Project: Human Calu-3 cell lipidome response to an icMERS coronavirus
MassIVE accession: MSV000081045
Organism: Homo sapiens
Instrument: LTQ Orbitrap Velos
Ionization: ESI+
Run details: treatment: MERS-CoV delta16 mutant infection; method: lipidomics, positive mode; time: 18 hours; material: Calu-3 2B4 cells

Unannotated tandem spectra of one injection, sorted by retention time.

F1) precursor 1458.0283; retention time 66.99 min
579.3909 [269]
601.6401 [999]
602.5685 [370]
603.6521 [931]
604.6943 [810]
605.5480 [330]
611.6295 [345]
839.3770 [391]
849.5331 [600]
851.6025 [685]
852.4681 [227]
857.4700 [668]
870.5746 [265]
871.7140 [242]
874.6437 [253]
875.5930 [391]
877.3379 [337]
879.3833 [789]
881.5626 [367]
883.4896 [988]
885.5779 [308]
897.5612 [456]
1311.4176 [364]
1314.9489 [295]
1328.2806 [230]
1339.9260 [242]
1369.1741 [356]
1384.1960 [253]
1397.2030 [261]
1414.2122 [340]
1422.0441 [302]
1438.1368 [241]
1439.4401 [636]
1440.2152 [720]
1440.8651 [295]
1449.8984 [369]

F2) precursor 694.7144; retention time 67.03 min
184.0424 [16]
231.1868 [16]
256.9151 [16]
269.1472 [22]
309.2774 [48]
311.3108 [33]
313.2657 [16]
327.0450 [26]
335.3155 [17]
338.3148 [37]
339.4046 [36]
356.3833 [20]
369.2952 [49]
370.4129 [20]
383.3786 [26]
411.4499 [15]
424.4497 [17]
438.4385 [21]
449.4937 [19]
517.4863 [22]
550.6772 [16]
575.5608 [18]
579.0281 [29]
605.7702 [16]
621.5912 [17]
631.7992 [76]
632.8121 [21]
634.5087 [30]
636.7316 [505]
651.6273 [27]
658.7482 [29]
659.7594 [79]
662.9313 [18]
676.6776 [618]
677.6506 [153]
694.7150 [999]

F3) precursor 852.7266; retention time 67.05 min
95.0852 [46]
97.1010 [79]
101.0593 [25]
109.1009 [33]
111.0439 [36]
111.1165 [45]
120.9660 [44]
121.1010 [24]
124.9996 [57]
135.1171 [23]
146.9818 [826]
164.0083 [40]
184.0732 [999]
265.2523 [30]
577.5189 [36]
647.6327 [152]
669.6148 [101]
689.6442 [31]
793.6065 [179]

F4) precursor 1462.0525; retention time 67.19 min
587.6921 [129]
590.7880 [89]
599.1891 [96]
601.6281 [285]
603.4956 [93]
613.6628 [87]
839.5950 [102]
841.5079 [95]
843.4218 [103]
847.2476 [98]
851.5300 [123]
853.5946 [131]
855.5798 [212]
857.6558 [176]
858.5272 [182]
859.6206 [530]
861.5466 [999]
863.4751 [260]
867.4518 [361]
869.6449 [268]
871.5820 [241]
873.4092 [590]
875.5975 [508]
881.4701 [326]
883.4407 [179]
885.5479 [554]
886.6898 [333]
887.5378 [446]
899.6244 [212]
901.4933 [157]
1376.3558 [142]
1390.1971 [94]
1402.1467 [122]
1418.3478 [114]
1444.0118 [401]
1444.8878 [123]

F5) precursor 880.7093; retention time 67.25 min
184.0174 [534]
580.6837 [25]
581.6094 [27]
604.6454 [37]
605.6533 [42]
696.8220 [24]
697.7513 [24]
739.8228 [42]
819.7614 [70]
820.7610 [999]
821.7453 [627]
837.7114 [51]
862.9160 [30]
863.8403 [23]

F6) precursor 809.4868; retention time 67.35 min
340.0150 [154]
416.6516 [25]
417.4935 [454]
433.9031 [23]
435.4482 [999]
749.5928 [21]
791.2773 [40]
792.3925 [112]

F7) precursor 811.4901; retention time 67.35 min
184.0092 [55]
291.3400 [20]
306.3339 [28]
319.3409 [21]
321.3053 [28]
339.9724 [174]
341.0735 [90]
341.9940 [134]
417.4738 [476]
418.4976 [415]
419.4946 [358]
435.4742 [999]
436.5153 [807]
437.5215 [770]
627.7316 [69]
628.6505 [43]
630.7196 [60]
648.7720 [35]
686.8067 [48]
723.6813 [23]
750.9169 [45]
751.6172 [573]
752.6174 [393]
753.7792 [37]
767.7666 [113]
768.7372 [57]
791.9032 [30]
792.8248 [124]
793.6686 [251]
794.5786 [345]

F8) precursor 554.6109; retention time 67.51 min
296.3313 [297]
297.3343 [413]
298.3379 [53]
300.3258 [39]
301.3293 [48]
535.6010 [215]
536.6038 [65]
554.6136 [999]

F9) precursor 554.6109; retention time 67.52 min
296.5267 [263]
297.5069 [307]
535.8336 [999]

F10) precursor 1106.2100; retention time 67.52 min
296.3314 [69]
297.3346 [49]
535.6012 [25]
552.6086 [576]
553.6113 [999]
554.6140 [487]
555.6160 [67]

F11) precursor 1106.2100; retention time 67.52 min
535.7029 [22]
553.0378 [660]
553.9341 [999]

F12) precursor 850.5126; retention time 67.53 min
124.9995 [26]
146.9815 [166]
164.0089 [21]
184.0730 [999]
274.9683 [49]
400.9953 [40]
576.5069 [43]
645.6185 [87]
667.5994 [68]
674.9412 [23]
791.5914 [246]

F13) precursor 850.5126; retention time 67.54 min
183.9446 [81]
409.4222 [27]
423.4866 [24]
437.4500 [27]
451.4080 [31]
465.5373 [25]
479.4388 [30]
551.5993 [28]
576.6135 [113]
577.6922 [36]
667.6974 [23]
709.6787 [44]
791.0034 [98]
791.6538 [999]
792.5894 [25]
807.7068 [86]
815.7484 [29]
832.1033 [34]
832.8984 [86]
833.7662 [47]
835.1967 [23]

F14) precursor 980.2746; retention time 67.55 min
104.1070 [62]
147.0657 [287]
149.0447 [542]
158.9584 [58]
167.0530 [60]
207.0321 [257]
221.0842 [958]
225.0429 [419]
239.0941 [211]
266.9994 [201]
281.0509 [998]
285.0091 [292]
295.1024 [66]
299.0610 [587]
299.6909 [56]
306.0069 [373]
307.0080 [119]
308.0042 [446]
326.9647 [107]
341.0175 [999]
344.9756 [129]
355.0693 [930]
359.0279 [554]
400.9824 [170]
415.0351 [473]
428.8207 [52]
429.0890 [183]
550.3244 [58]
574.4589 [236]
575.4631 [72]
629.6341 [61]
760.8915 [58]
836.9437 [51]
958.9988 [69]
962.7587 [53]
972.4241 [63]

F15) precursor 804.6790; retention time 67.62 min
184.0011 [999]
184.9346 [32]
605.6689 [214]
619.7141 [26]
663.7300 [26]
745.5798 [23]
785.8992 [23]
786.8600 [50]

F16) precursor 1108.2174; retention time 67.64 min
296.3309 [39]
297.3342 [60]
298.3376 [33]
536.6029 [23]
552.6080 [160]
553.6110 [649]
554.6135 [999]
555.6160 [728]
556.6194 [209]

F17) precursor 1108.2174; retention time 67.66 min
552.7851 [215]
553.7792 [785]
554.6829 [999]
555.5961 [569]
556.5744 [134]

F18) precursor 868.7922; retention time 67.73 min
120.9659 [21]
124.9997 [26]
146.9816 [140]
184.0730 [999]
207.9978 [166]
600.5024 [20]
617.5255 [21]
661.6106 [50]
663.6195 [30]
684.6623 [29]
685.6702 [167]
809.6610 [113]
810.5463 [117]

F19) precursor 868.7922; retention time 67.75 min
184.0269 [83]
207.9750 [47]
427.3441 [44]
451.4506 [43]
455.4380 [30]
479.5804 [47]
661.7112 [48]
683.6363 [94]
685.6813 [65]
723.7820 [29]
727.7878 [22]
744.7159 [28]
745.7145 [128]
763.8512 [23]
770.6883 [21]
781.5984 [61]
783.6759 [182]
808.7311 [91]
809.7223 [999]
810.6380 [479]
811.6275 [23]
833.8548 [21]
850.0212 [23]
850.8497 [129]
851.8769 [96]

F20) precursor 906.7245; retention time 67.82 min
183.9646 [999]
311.3054 [51]
341.1799 [64]
395.4077 [50]
423.4553 [119]
429.1254 [78]
437.3586 [143]
451.3751 [186]
465.4404 [152]
479.5142 [128]
493.5070 [180]
507.4596 [137]
521.5941 [147]
535.6332 [51]
549.5972 [95]
563.6468 [68]
579.6861 [62]
580.6727 [66]
594.5662 [103]
605.5471 [102]
606.5747 [58]
607.6766 [87]
649.6101 [91]
650.6274 [107]
723.7178 [56]
765.8737 [59]
821.6308 [63]
824.7786 [139]
845.7841 [111]
846.7123 [486]
847.7015 [484]
848.6749 [266]
863.9556 [57]
888.0305 [126]
888.8704 [299]
889.8857 [292]

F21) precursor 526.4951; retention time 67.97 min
525.9253 [112]
526.5922 [999]

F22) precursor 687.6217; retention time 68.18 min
95.0852 [10]
97.1008 [7]
109.1009 [15]
111.1165 [5]
123.1166 [15]
151.1478 [5]
687.6190 [999]

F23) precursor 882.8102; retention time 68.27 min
184.0185 [999]
185.0354 [51]
441.4164 [112]
451.5254 [100]
469.4091 [86]
504.4819 [102]
508.5961 [216]
579.5824 [74]
580.5484 [239]
581.5812 [259]
582.6121 [78]
583.6479 [78]
605.7103 [95]
606.6226 [378]
607.7352 [556]
626.4515 [42]
627.5840 [37]
693.7053 [69]
735.8488 [42]
741.8058 [41]
749.8077 [63]
763.7410 [68]
777.8035 [45]
792.9838 [93]
793.9277 [35]
795.7324 [59]
797.7127 [76]
805.9511 [48]
822.6923 [190]
823.7018 [280]
824.7684 [126]
839.7648 [79]
847.9253 [60]
864.0651 [103]
865.0311 [423]
865.8436 [435]

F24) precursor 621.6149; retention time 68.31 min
141.1100 [96]
169.1242 [79]
183.0514 [86]
197.2306 [80]
211.1741 [123]
225.2460 [86]
239.2895 [137]
267.3195 [119]
295.3695 [75]
297.2717 [80]
309.2904 [154]
323.3757 [137]
347.3638 [164]
351.3749 [248]
356.6651 [127]
365.3912 [291]
379.3549 [276]
393.4680 [79]
397.4623 [74]
407.4374 [376]
435.4952 [358]
453.4200 [159]
463.5399 [263]
481.5894 [79]
509.3476 [212]
561.5452 [226]
563.4886 [122]
565.2860 [356]
579.5174 [294]
585.7258 [129]
586.6334 [118]
592.7756 [82]
593.7888 [76]
602.8557 [350]
603.6980 [999]
604.6447 [363]

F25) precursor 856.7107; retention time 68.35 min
183.9831 [999]
592.4883 [28]
838.8658 [36]

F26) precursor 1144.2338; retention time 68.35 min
159.0424 [247]
176.8098 [270]
323.0470 [283]
326.0972 [276]
373.3692 [271]
440.1233 [309]
552.6036 [373]
566.6209 [999]
578.6203 [978]
592.6370 [864]
1074.3967 [289]
1127.6312 [305]

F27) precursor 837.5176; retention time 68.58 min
340.0208 [149]
445.4996 [560]
463.5060 [999]
777.5886 [24]
778.6987 [85]
819.8928 [80]
820.5954 [81]

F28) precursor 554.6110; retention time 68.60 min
296.5354 [251]
297.5130 [312]
535.8469 [999]

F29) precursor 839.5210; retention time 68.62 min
183.9395 [22]
319.3197 [32]
335.4073 [27]
340.0454 [182]
341.0409 [72]
342.0834 [116]
347.4240 [21]
349.4316 [21]
445.5327 [534]
446.5432 [312]
447.5480 [593]
463.5358 [999]
465.5330 [934]
563.6399 [68]
564.7083 [122]
629.7180 [31]
654.7365 [42]
655.6824 [28]
656.8321 [21]
754.7744 [61]
761.6503 [31]
762.6255 [178]
774.6957 [36]
779.6760 [615]
780.7369 [932]
781.7075 [82]
791.6761 [52]
792.6755 [267]
794.1316 [27]
795.1807 [39]
795.8488 [85]
796.8095 [89]
803.8448 [27]
820.8950 [124]
821.9611 [390]
822.7638 [265]

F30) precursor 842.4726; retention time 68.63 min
184.0026 [40]
269.1944 [30]
285.2551 [27]
287.2422 [59]
295.2458 [43]
313.2749 [97]
369.3430 [27]
392.3254 [104]
420.3734 [52]
451.4628 [50]
476.4683 [45]
495.5034 [473]
521.5195 [644]
523.6233 [51]
543.5141 [64]
547.5432 [21]
569.5076 [196]
571.4894 [70]
575.5832 [34]
597.5757 [387]
625.6105 [276]
782.7084 [45]
783.6408 [29]
807.7037 [58]
823.9493 [37]
825.0142 [106]
825.7961 [999]

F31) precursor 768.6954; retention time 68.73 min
183.9929 [93]
467.4763 [247]
468.4605 [537]
469.4531 [456]
493.4611 [221]
494.5071 [611]
495.4724 [932]
496.5010 [824]
497.5103 [859]
509.5687 [34]
521.5162 [241]
522.5377 [744]
523.5190 [999]
524.5341 [281]
525.5174 [325]
549.5165 [100]
550.5646 [478]
551.5343 [661]
552.6475 [22]
553.6309 [31]
574.7160 [56]
577.5681 [85]
578.5742 [335]
579.5724 [553]
621.7466 [21]
627.5778 [518]
670.5604 [24]
708.6307 [34]
709.5557 [557]
710.7863 [106]
725.6336 [42]
749.8773 [31]
750.9113 [166]
751.7450 [400]

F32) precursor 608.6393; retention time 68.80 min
95.0851 [48]
111.1170 [40]
272.2955 [117]
282.3152 [72]
284.2944 [838]
285.2978 [806]
286.3011 [150]
296.3308 [228]
300.3256 [633]
301.3300 [44]
310.3460 [43]
312.3245 [51]
313.3297 [51]
324.3610 [44]
328.3577 [175]
338.3764 [56]
340.3574 [777]
341.3603 [999]
342.3635 [245]
352.3937 [230]
356.3881 [486]
357.3932 [71]
496.2694 [66]
590.6620 [146]

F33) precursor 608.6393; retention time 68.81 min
284.3174 [820]
285.3186 [837]
286.2913 [136]
300.3565 [549]
312.3775 [67]
340.4146 [999]
356.4322 [418]
495.3980 [37]
496.4877 [61]
547.7283 [77]
550.5955 [84]
551.4650 [99]
552.4384 [525]
572.6883 [36]
589.8070 [92]
590.7982 [762]
591.6572 [595]

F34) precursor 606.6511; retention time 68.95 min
228.2207 [48]
256.2614 [25]
284.3127 [878]
298.2868 [24]
312.3607 [41]
326.4066 [26]
338.3968 [21]
340.4103 [999]
341.4242 [25]
368.4127 [44]
548.5190 [21]
588.7314 [180]
589.7743 [80]

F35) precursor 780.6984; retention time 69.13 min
367.3948 [22]
467.5385 [30]
479.5815 [36]
481.5374 [343]
493.5485 [60]
495.5513 [573]
507.5581 [488]
509.5659 [567]
521.5549 [418]
523.5698 [193]
535.5550 [999]
537.5444 [90]
549.5698 [221]
563.5782 [434]
577.6030 [154]
591.6451 [29]
721.5804 [29]
762.9793 [29]
763.7856 [175]

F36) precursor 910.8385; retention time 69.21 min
124.9997 [28]
184.0730 [999]
185.0769 [146]
186.0779 [43]
283.0171 [41]
793.6053 [45]

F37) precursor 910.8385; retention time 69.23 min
283.0340 [107]
441.2946 [241]
451.4388 [112]
469.3894 [254]
479.5221 [413]
493.5660 [117]
504.4489 [111]
507.6074 [371]
580.5948 [89]
581.6836 [114]
593.4072 [116]
629.5688 [119]
634.7031 [150]
635.6258 [354]
650.6513 [124]
651.6600 [150]
655.6354 [102]
693.6733 [135]
721.6964 [136]
735.7927 [261]
749.9064 [116]
763.7166 [107]
791.8343 [111]
805.8022 [116]
825.7250 [314]
833.6877 [98]
847.5576 [316]
850.7484 [453]
851.7185 [266]
852.7921 [703]
853.8421 [154]
863.6685 [264]
875.8302 [138]
891.9899 [158]
892.9930 [825]
893.8259 [999]

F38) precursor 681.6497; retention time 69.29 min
144.9876 [65]
158.0488 [56]
173.0867 [270]
187.0645 [52]
201.0797 [999]
202.1051 [77]
219.0484 [102]
243.1360 [97]
323.3420 [58]
324.3485 [62]
621.5777 [51]
623.4726 [48]
624.6914 [70]
625.6503 [139]
662.9688 [170]
663.7559 [404]
664.7047 [200]

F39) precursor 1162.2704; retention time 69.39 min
563.6318 [23]
580.6382 [428]
581.6418 [999]
582.6448 [709]
583.6475 [147]

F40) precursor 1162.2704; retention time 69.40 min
581.0312 [681]
581.7441 [999]
582.4714 [762]
583.5054 [49]
